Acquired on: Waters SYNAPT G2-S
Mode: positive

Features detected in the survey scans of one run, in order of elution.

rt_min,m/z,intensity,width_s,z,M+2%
9.76,316.7849,7.5e3,38,-,-
9.76,468.7291,6.7e3,38,-,-
9.76,388.8587,6.2e3,25,-,-
9.76,844.6045,6.0e3,30,-,-
9.76,764.6579,5.7e3,30,-,-
9.76,648.6496,5.2e3,30,-,-
9.76,332.8158,5.0e3,30,-,-
9.76,430.7921,4.4e3,30,-,-
9.76,664.6831,4.3e3,34,-,-
9.76,777.6504,3.6e3,17,-,-
9.76,704.6159,3.1e3,38,-,-
9.76,802.5901,2.6e3,30,-,-
9.76,570.7038,1.2e3,30,-,-
9.82,454.6958,1.1e4,17,-,-
9.82,132.0769,1.1e4,16,-,-
9.82,590.6083,1.0e4,21,-,-
9.82,508.6633,8.2e3,26,-,-
9.82,592.6071,7.8e3,22,-,-
9.82,550.6743,7.6e3,17,-,-
9.82,102.0915,7.2e3,16,-,-
9.82,372.7508,6.8e3,42,-,-
9.82,359.9896,6.6e3,12,-,-
9.82,552.6726,4.8e3,38,-,-
9.82,606.6394,4.7e3,38,-,-
9.82,510.6615,4.5e3,22,-,-
9.82,322.0342,3.6e3,12,-,-
9.90,834.3560,3.9e3,17,2,-
9.90,780.1469,2.0e3,21,-,-
9.96,592.2078,4.7e3,21,-,-
9.96,118.0865,4.2e3,21,-,-
9.96,236.0589,3.4e3,12,-,-
9.96,462.2661,2.7e3,21,-,-
9.96,781.1473,1.9e3,17,-,-
9.96,760.2335,1.8e3,21,-,-
9.96,409.1819,1.6e3,34,-,-
9.96,705.1283,1.6e3,24,-,-
9.96,264.1072,1.6e3,17,-,-
9.96,514.5320,1.3e3,84,-,-
10.02,754.7776,6.9e3,21,2,-
10.02,369.2483,5.7e3,47,1,-
